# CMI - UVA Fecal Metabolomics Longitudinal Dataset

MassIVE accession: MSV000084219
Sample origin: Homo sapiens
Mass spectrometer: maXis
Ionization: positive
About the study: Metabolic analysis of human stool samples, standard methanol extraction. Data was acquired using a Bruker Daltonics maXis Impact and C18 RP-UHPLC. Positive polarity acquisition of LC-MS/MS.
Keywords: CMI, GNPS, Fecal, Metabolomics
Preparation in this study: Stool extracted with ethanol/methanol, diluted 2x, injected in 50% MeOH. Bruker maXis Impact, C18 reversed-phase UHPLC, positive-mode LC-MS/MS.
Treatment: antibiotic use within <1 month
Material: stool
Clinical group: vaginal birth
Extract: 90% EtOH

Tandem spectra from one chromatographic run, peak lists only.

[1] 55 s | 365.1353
```text
96.0422 82
118.9610 53
120.0425 59
123.0772 69
136.0725 78
142.0683 65
144.0533 61
145.0188 65
146.0637 57
146.9994 95
147.0325 51
163.0772 99
173.0144 53
178.0343 63
193.1563 109
234.0453 48
238.8836 53
242.0047 105
246.0534 95
249.0432 86
258.0572 57
277.1453 55
298.0748 65
306.1386 63
308.9756 59
331.1938 63
339.2250 53
365.1384 999
```

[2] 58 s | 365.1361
```text
81.0321 67
85.1015 73
101.0635 63
103.1244 83
105.0323 91
122.0600 71
131.0049 63
137.0618 79
164.0777 85
166.0741 67
209.0630 63
215.0959 69
228.9751 67
233.0773 137
236.9442 91
240.0500 79
250.1525 87
265.0763 131
266.8089 85
268.1460 91
276.9913 71
281.1495 59
286.9459 71
292.0681 57
334.0900 87
349.2986 59
350.1964 63
365.1385 999
```

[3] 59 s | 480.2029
```text
79.0168 41
79.0500 39
119.9808 32
120.0796 999
121.0847 65
131.0543 37
134.1055 37
140.8496 30
140.9162 30
143.0179 37
149.0591 156
166.0862 832
167.0924 151
184.9055 49
195.0228 40
202.9275 40
214.8625 31
225.0007 52
267.0852 29
301.0244 29
317.1736 30
344.1326 32
367.8405 44
369.1558 30
386.0898 28
407.0567 40
408.0687 34
437.4744 30
```

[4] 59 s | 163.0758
```text
77.0396 147
79.0554 92
84.9586 650
86.9614 43
87.0773 92
87.9478 75
92.0582 107
93.0700 113
94.9906 95
95.0141 87
100.9553 81
102.9673 144
105.0319 999
113.9651 124
116.9699 52
120.0792 774
121.0852 104
121.9540 87
129.9708 121
132.0637 127
143.9956 87
144.9934 84
145.0181 179
145.0887 64
146.9339 81
163.0746 835
```

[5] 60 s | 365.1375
```text
81.0714 69
112.9957 73
122.0624 78
122.9273 66
140.9835 125
143.0310 81
149.0100 81
152.1843 100
160.9932 83
166.0851 191
172.9433 98
182.9205 91
183.0291 64
185.0208 91
191.0262 189
196.0638 93
214.9838 71
217.0062 73
247.0708 93
273.1132 91
311.1556 66
319.1458 76
327.1901 86
330.1497 81
338.2042 83
345.0251 78
349.2043 81
365.1417 999
```

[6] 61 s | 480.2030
```text
103.0526 99
112.0350 25
120.0809 999
121.0826 152
131.0498 28
132.0564 58
149.0596 30
166.0869 800
167.0912 52
201.0065 53
220.9407 34
224.9958 31
229.0600 39
237.1555 36
238.0193 33
247.0650 40
251.1314 35
255.0320 43
257.0060 31
288.0197 49
309.9814 49
312.0760 46
314.0018 22
347.9394 27
387.2473 29
391.1035 48
406.9835 48
442.9377 35
```

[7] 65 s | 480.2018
```text
77.0351 43
85.1017 35
103.0529 77
104.0558 22
120.0799 975
121.0826 69
133.0547 28
149.0080 27
149.0622 51
164.0869 23
166.0859 999
167.0883 116
170.9933 32
195.0038 29
196.8543 32
201.8497 33
218.9998 21
233.0795 37
246.1290 28
246.1704 39
255.0494 41
294.1814 25
352.9773 27
356.1947 39
407.0678 26
425.0638 33
459.1002 31
478.1948 35
```

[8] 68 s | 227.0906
```text
77.0353 105
98.9772 139
105.0342 234
120.0790 207
126.0310 81
127.0664 91
138.0801 102
149.0584 999
150.0585 122
166.0856 61
167.0723 146
168.9303 85
169.0352 68
177.0534 108
184.0031 115
193.1360 81
203.0035 166
220.0438 88
221.0334 75
```

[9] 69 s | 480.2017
```text
91.0542 39
93.0715 48
103.0548 51
107.0532 45
120.0816 860
121.0844 47
126.0924 24
132.0535 45
149.0592 166
166.0847 999
167.0900 61
168.0938 69
184.0029 45
185.9998 25
199.0680 35
206.0428 31
209.8667 38
212.9834 31
214.0379 35
243.9273 33
261.0448 35
267.1681 24
322.1332 43
347.1975 27
354.9565 46
380.0161 24
387.0322 34
419.9872 33
```

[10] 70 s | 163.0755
```text
84.9351 34
84.9597 999
86.9617 18
87.0433 73
102.9698 48
105.0126 48
105.0334 199
105.0655 34
118.9413 48
119.0874 61
120.0815 250
120.9790 60
121.9927 58
126.9679 37
145.0183 93
163.0759 455
```

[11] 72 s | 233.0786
```text
84.9597 497
86.0951 76
98.9730 63
100.9918 92
105.0347 217
113.1118 85
113.9626 78
125.9855 72
126.9906 67
129.0246 67
132.0973 60
144.0002 325
144.9594 193
145.0163 105
161.0458 76
162.9668 146
163.0268 269
169.9245 69
172.0167 92
174.9869 78
183.0189 74
186.0137 90
191.0205 65
197.0086 134
205.0257 110
214.1435 63
218.1399 87
233.0781 999
```

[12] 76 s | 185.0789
```text
84.9595 999
98.0611 77
98.9616 52
100.0747 63
102.9652 56
105.0684 38
107.9505 54
109.0677 75
113.9614 123
114.0654 46
118.9401 82
126.9896 71
131.0004 79
131.9757 65
132.9672 65
136.9521 50
142.9605 73
142.9930 71
143.9646 73
143.9986 75
160.9693 119
161.0146 113
163.0273 86
167.0295 73
169.0931 42
170.0695 50
176.0787 92
185.0791 121
```

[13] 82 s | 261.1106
```text
83.0543 91
84.9593 105
85.0254 110
86.0957 91
87.0328 81
97.9698 138
109.0640 91
119.9927 91
128.1138 91
131.0006 95
136.9928 88
148.9770 93
155.1193 93
162.1217 83
169.1292 110
171.1122 81
175.1211 100
183.0815 86
187.0118 105
193.0459 136
198.1358 88
201.1836 86
207.1397 102
214.1411 98
224.0191 83
242.1516 148
251.0849 100
261.1105 999
```

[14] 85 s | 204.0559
```text
84.9594 999
86.0984 106
97.0605 102
100.9907 102
102.9680 69
105.9338 138
120.9798 353
125.9881 138
126.0546 93
130.9765 118
134.9711 162
143.9930 296
145.0074 65
156.9826 118
158.1145 191
159.9694 114
160.9833 154
163.0254 126
164.0290 45
167.0747 223
169.0942 138
170.0089 81
181.9557 260
184.9247 110
186.9982 77
```

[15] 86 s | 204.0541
```text
76.9526 98
84.9578 999
86.0952 135
102.9687 86
115.0070 118
116.8824 63
118.9434 92
118.9634 46
119.9454 100
119.9753 100
126.0501 40
127.9995 72
128.9853 100
131.0013 118
132.1010 247
141.9590 69
150.0112 100
150.9785 126
151.0327 72
157.1429 135
163.0322 92
169.9963 138
177.0219 63
181.0399 149
186.9896 86
193.0158 95
```

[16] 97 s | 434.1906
```text
105.0327 83
107.9839 89
127.0857 236
130.9971 87
148.0255 81
150.0662 98
151.0085 76
159.0541 148
168.1097 76
169.0962 111
173.0112 100
183.1112 111
200.1386 81
201.0690 201
233.0791 89
235.0514 83
257.2028 79
260.0375 109
267.1067 87
281.0565 81
289.1643 209
308.1266 109
327.1553 76
340.0660 94
350.8018 85
355.9220 85
416.1715 140
434.1900 999
```

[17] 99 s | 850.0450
```text
138.1756 60
153.9854 69
164.9608 70
227.0042 69
227.9232 120
231.9043 67
237.9657 60
245.9401 170
246.9196 93
247.9381 69
254.9702 65
277.9568 67
292.7952 82
299.9290 77
353.0799 70
391.9088 60
411.9403 93
477.0016 74
523.9667 60
563.9647 141
589.5212 76
599.9374 89
675.9567 101
708.3647 65
807.9332 105
808.0008 999
809.0048 364
850.0509 275
```

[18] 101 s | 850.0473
```text
172.0431 46
173.9873 49
201.0418 44
212.9103 70
225.9127 48
233.0774 47
244.9286 39
245.9347 116
267.9339 63
276.9751 97
289.7891 44
299.9232 77
320.9207 63
351.8136 61
391.8778 51
410.1075 44
471.9609 53
500.0978 53
543.9564 155
563.9592 46
592.4651 59
675.9720 81
807.6175 40
807.9354 73
808.0069 999
809.0001 233
809.9963 63
850.0446 114
```

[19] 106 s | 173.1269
```text
84.9595 999
95.0837 102
100.0763 73
102.9687 63
109.1058 107
114.0903 502
118.9960 149
125.9919 76
131.1139 345
137.0617 99
144.9992 92
146.9964 47
155.1101 92
173.1285 162
```

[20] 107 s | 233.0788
```text
82.0649 42
84.9596 337
98.9736 40
99.0461 48
100.9681 51
100.9861 66
107.9502 52
125.9872 111
128.0719 38
144.0003 154
145.0181 101
145.9959 48
161.0909 46
162.0097 64
162.9696 38
163.0305 124
181.0384 87
183.0207 43
187.1205 67
187.1440 47
192.9802 74
196.1023 74
197.0204 52
199.0295 52
214.1051 81
218.0706 64
227.0648 43
233.0807 999
```

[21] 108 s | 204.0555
```text
84.9586 999
90.9474 133
100.0450 76
101.9607 83
105.0295 126
113.9599 96
115.9636 46
128.0608 83
145.0151 116
146.9704 163
155.1050 100
163.0228 226
163.9419 242
167.0871 113
175.0222 86
178.9986 83
181.9479 80
186.1463 103
193.0415 96
```

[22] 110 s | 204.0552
```text
84.9586 999
88.9679 79
98.9800 138
116.9495 153
116.9843 153
126.9668 172
132.9724 187
145.1074 123
161.0108 192
181.0257 123
181.2119 54
```

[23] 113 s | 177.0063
```text
78.9967 115
84.9596 999
91.0533 53
97.0086 147
102.9711 147
112.9892 86
115.9794 135
118.9417 143
119.0374 123
130.0664 139
131.0024 577
135.9639 90
136.9531 156
142.9642 143
148.9731 151
149.0139 544
153.0413 94
153.9574 131
154.0430 78
158.9714 131
159.9512 209
159.9795 131
160.0727 131
177.0078 188
```

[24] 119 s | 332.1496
```text
77.0371 42
81.0343 16
102.0540 23
105.0342 198
106.0343 17
109.0649 15
116.0707 18
116.1078 14
146.9749 16
149.0598 999
150.0618 114
151.0684 21
151.8961 17
192.0270 16
196.0866 18
203.1337 19
215.0214 29
230.8754 17
232.9272 37
235.9974 19
239.0360 17
252.0412 18
266.1277 17
266.9102 17
285.0311 14
310.1228 18
312.1195 18
330.1928 26
```

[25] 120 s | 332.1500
```text
77.0356 20
89.0607 17
105.0108 14
105.0330 229
149.0592 999
150.0630 127
150.0899 10
151.1490 11
152.0553 10
168.9816 10
173.1300 10
174.9979 15
197.0580 10
204.0564 12
209.9792 12
215.1119 11
227.0267 11
266.1064 13
316.0939 13
316.1848 11
```

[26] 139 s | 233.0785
```text
84.9585 230
86.0954 67
95.0579 50
100.9891 47
105.0341 93
114.0542 74
116.9681 52
116.9985 54
125.9823 68
126.9841 59
134.0392 59
143.9969 173
144.9799 61
145.0157 124
157.0877 49
162.0094 75
162.9666 77
164.9551 50
165.0054 47
183.0131 52
189.0206 52
192.9453 54
193.0014 103
196.9175 74
205.0120 53
208.9770 117
221.0728 47
233.0805 999
```

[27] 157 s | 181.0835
```text
83.0887 37
90.9478 29
93.0698 29
94.0663 34
97.9667 68
102.0666 33
105.0283 35
109.0636 41
112.0748 38
112.9856 35
120.0815 96
121.0633 58
123.0431 30
128.1065 70
130.9810 30
131.9693 34
136.0808 31
136.9924 29
143.0594 44
143.1015 36
144.0614 47
146.0788 32
149.0625 41
159.9709 58
165.0245 30
169.0836 43
174.0737 38
181.0844 999
```

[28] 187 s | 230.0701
```text
77.0386 133
95.0459 52
100.9917 66
105.0336 999
106.0350 210
116.9988 43
119.0012 50
133.0553 39
145.0157 80
147.9817 53
149.0590 579
150.0629 593
155.0702 45
160.9911 352
163.0310 82
165.9942 70
175.1174 44
179.0043 271
181.0371 69
197.0132 325
198.0163 40
207.0499 56
212.1000 49
215.0235 179
215.1279 41
216.0295 71
225.0640 118
230.0721 223
```

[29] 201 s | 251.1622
```text
80.0570 57
81.0706 145
93.0698 65
107.0469 59
123.0874 98
124.1135 59
125.0971 60
138.0349 87
145.1022 57
154.0795 56
165.0108 60
182.1500 80
191.0709 57
191.1429 72
194.0796 104
202.0577 60
206.1152 97
207.1285 60
215.1508 86
216.0679 69
216.7470 62
221.1183 63
223.0878 101
223.1382 57
234.1882 68
235.1684 63
241.1263 133
251.1625 999
```

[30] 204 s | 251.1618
```text
105.0709 45
106.0750 38
109.0977 74
121.0986 71
123.0417 48
123.0766 84
125.0961 42
133.0688 46
133.0897 48
134.0451 347
134.1059 38
150.1140 69
151.9862 41
156.0845 40
157.0760 50
165.0252 47
167.0157 53
182.0500 999
183.0517 53
192.0854 39
193.0370 41
194.0511 117
195.0551 52
207.1391 38
230.1230 47
233.1536 63
238.0909 45
251.1615 713
```

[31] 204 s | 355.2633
```text
93.0685 89
95.0833 176
107.0858 135
109.1007 126
117.0697 78
119.0858 217
121.1005 105
131.0854 116
133.0974 84
135.0800 87
135.1147 126
143.0839 130
145.1005 126
147.0896 80
157.0946 87
160.1207 122
160.9922 101
171.1178 100
178.9999 100
213.1631 87
227.1823 87
228.1296 91
245.1526 87
319.2441 157
337.2474 89
353.2070 88
353.2427 149
355.2662 999
```

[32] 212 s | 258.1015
```text
77.0385 103
105.0330 999
106.0366 190
112.9901 61
117.0006 89
117.0897 174
118.0928 72
136.0658 46
145.0697 113
147.9823 47
154.0736 93
155.0386 46
157.0517 59
160.9907 453
163.0755 768
164.0797 594
165.0822 50
166.0556 70
179.0019 605
180.0046 64
191.0578 101
197.0135 527
197.0826 386
206.0886 205
209.0659 73
215.0231 483
240.1322 78
258.1017 385
```

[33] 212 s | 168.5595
```text
77.0381 255
79.0490 38
84.0806 33
85.0713 32
88.9894 41
95.0475 52
105.0330 999
106.0378 53
112.9894 80
115.0088 32
123.0818 39
133.0187 138
142.1193 40
148.0435 54
149.0120 42
150.1390 27
151.0312 59
155.0395 38
157.0523 115
166.0609 110
167.0532 42
```

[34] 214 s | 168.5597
```text
77.0377 237
84.9598 155
86.0632 95
94.0730 129
95.0453 105
96.0451 89
97.0233 100
97.9915 89
105.0324 999
107.0834 110
109.1140 76
110.9740 116
111.0812 126
112.9887 284
113.0612 68
124.0468 110
124.0829 79
127.1101 131
130.0263 76
132.9578 68
141.0471 118
148.9763 105
149.0085 116
157.0280 103
157.0490 92
165.0076 89
166.0578 258
167.0270 95
```

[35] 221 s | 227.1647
```text
99.0459 632
105.0338 999
109.1034 517
121.1001 217
123.0785 569
128.1164 212
139.1127 256
141.0922 319
144.0002 232
146.0660 227
149.0607 666
150.0673 439
150.1374 193
151.1069 309
163.0387 179
167.0134 169
173.0957 193
175.1186 179
181.1342 193
187.9993 183
192.1842 183
201.0822 198
203.1117 391
207.1121 174
208.1656 203
209.1561 502
211.1358 574
212.0659 193
```

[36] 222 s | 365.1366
```text
75.9639 69
81.0686 96
86.9880 59
93.0726 75
95.0482 59
99.0436 185
106.0431 62
106.0726 77
125.1001 85
128.0365 63
135.0775 106
157.1003 92
157.9959 66
184.1688 59
191.0638 68
221.9406 72
223.2296 61
232.1737 58
235.0717 66
274.1490 61
276.1603 69
303.1188 68
316.1583 76
317.1583 130
318.1625 93
341.0970 106
363.1855 82
365.1378 999
```

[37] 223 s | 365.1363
```text
81.0681 54
105.0674 97
122.1057 73
123.0778 56
125.0820 65
133.0999 53
137.0754 60
143.0912 67
162.1362 59
185.0513 56
188.1447 60
201.0619 76
217.1014 55
227.1769 56
262.1712 65
267.0995 59
268.1290 67
271.1477 60
285.1571 77
289.1920 56
293.1462 61
310.2279 60
317.1569 174
362.7180 64
363.1422 85
363.1840 142
363.2246 149
365.1386 999
```

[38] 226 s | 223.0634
```text
91.0552 204
105.0315 139
119.0826 139
123.0798 347
125.0980 136
126.0597 173
135.0657 156
135.0907 146
150.0231 163
150.0992 150
155.0542 122
163.0954 170
165.0206 187
176.9720 139
180.9597 139
180.9827 129
182.0979 129
191.0007 738
191.9971 163
194.9962 146
201.0890 163
205.1409 166
207.0320 449
208.0335 136
209.0121 584
210.0128 282
217.0783 190
223.0650 999
```

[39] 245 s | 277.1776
```text
79.0555 107
81.0693 237
95.0858 122
105.0338 82
116.0497 105
118.0791 105
121.1017 87
122.0951 92
125.0604 175
127.0761 85
133.0603 85
147.0838 107
149.0621 170
156.0825 87
159.0840 100
165.0918 90
175.1216 87
176.0920 102
177.0764 105
179.1053 92
191.0609 122
195.0250 125
198.0168 105
227.1231 85
242.1951 182
255.1383 122
261.1822 140
277.1798 999
```

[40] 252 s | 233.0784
```text
95.0844 106
98.9812 64
105.0436 57
107.8490 99
119.0488 77
119.0935 57
131.0384 128
131.0525 95
154.9430 93
159.1166 60
162.0481 75
169.0533 86
181.0880 55
201.0427 40
211.9478 106
233.0797 999
```

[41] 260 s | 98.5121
```text
77.9988 999
82.0632 272
87.0032 885
96.0050 976
```

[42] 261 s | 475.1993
```text
79.0531 185
89.0589 208
99.0828 133
105.0348 466
117.0932 247
121.0934 146
145.0992 174
149.0228 364
149.0607 999
161.0351 164
163.0741 783
164.0800 161
176.0791 127
177.0278 125
193.1274 151
210.1007 122
223.0729 185
245.1387 146
299.1101 166
300.2672 133
323.1921 130
325.2137 133
334.0995 125
367.2114 148
415.1794 138
443.2708 232
457.2988 159
473.2976 138
```

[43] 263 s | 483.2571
```text
97.0684 71
97.0999 147
113.0971 62
125.0941 126
129.0575 64
133.1029 72
145.1012 66
147.1096 67
153.0871 62
184.0746 120
195.1586 128
207.0846 64
245.9386 65
267.1189 100
269.2151 65
273.1726 109
285.1882 60
292.1852 65
295.1554 79
301.1452 66
305.2110 74
347.1407 60
371.2646 64
424.8625 77
463.2902 70
466.2859 85
480.3696 77
483.2567 999
```

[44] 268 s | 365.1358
```text
93.0691 55
95.0856 60
118.0006 64
120.0869 48
123.0464 89
127.0745 57
135.1192 63
147.1132 47
149.0799 56
151.1103 47
159.0545 56
172.0506 50
177.1389 58
184.1243 55
190.0766 55
191.9917 49
216.1459 56
245.0770 51
249.0404 73
251.0078 51
275.2071 89
320.2204 131
321.1570 61
347.2474 52
349.2390 47
363.2607 56
363.3184 64
365.1385 999
```

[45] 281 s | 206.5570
```text
77.0381 100
83.0478 37
91.0555 40
96.0540 32
100.0142 34
105.0326 999
106.0359 109
107.0394 47
117.0075 36
131.0863 54
132.9708 36
138.0013 27
145.1006 34
147.9805 39
150.1252 246
160.9923 98
161.9936 35
162.0989 51
178.9999 135
193.1197 32
197.0115 378
205.0478 41
```

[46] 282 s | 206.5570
```text
77.0378 78
80.0562 47
83.0498 49
95.0492 123
97.0663 68
104.9936 39
105.0329 999
106.0354 108
107.0860 38
108.0822 34
116.9972 30
123.1176 32
126.9829 38
133.9758 25
137.0941 40
147.9823 35
149.0051 31
150.1310 58
158.0303 58
160.9928 149
162.0019 26
178.9980 157
180.9127 27
187.0010 33
191.1773 28
195.0499 33
197.0116 269
198.0072 32
```

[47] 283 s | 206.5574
```text
77.0369 22
78.0418 49
84.9599 44
91.0532 16
95.0482 28
97.0621 22
100.9917 23
105.0332 999
106.0382 65
108.9767 19
120.0361 21
126.8890 18
132.9689 24
133.0738 21
139.0725 21
147.0787 18
147.9840 26
150.1266 24
160.9910 78
179.0004 172
180.0045 52
181.0105 21
183.0691 19
195.0517 64
196.1235 25
197.0094 61
198.0129 33
204.0520 22
```

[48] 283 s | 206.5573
```text
77.0377 205
81.0358 47
81.0698 31
84.0821 61
94.0620 79
95.0505 28
100.9647 25
105.0331 999
106.0341 62
120.0796 42
121.0666 29
126.9844 22
144.9950 39
160.9890 251
163.1148 55
164.9929 36
170.0145 27
178.9718 40
179.0016 162
183.9974 30
184.0717 27
186.0283 51
197.0122 195
198.0205 44
199.0059 21
201.0085 25
204.0522 56
204.9719 36
```

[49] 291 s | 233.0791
```text
105.0310 571
149.9438 693
153.0809 714
155.0691 979
160.9919 938
163.0765 999
169.9564 591
191.0889 795
220.1257 795
225.0554 387
227.0200 530
227.0709 347
```

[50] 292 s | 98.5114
```text
87.0038 999
87.0613 125
96.0727 125
```

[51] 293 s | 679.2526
```text
132.0663 38
147.0790 33
157.0191 33
171.0987 45
185.1375 37
199.0247 35
209.0903 33
234.1262 35
243.1335 55
253.1959 50
264.9037 32
276.0698 36
282.0661 33
289.1627 37
292.2246 57
321.2389 36
337.1046 685
338.1070 234
365.1365 999
365.2339 46
366.1412 241
367.1573 54
450.2173 34
451.0428 33
453.2653 39
569.3267 35
676.4780 35
677.4359 67
```
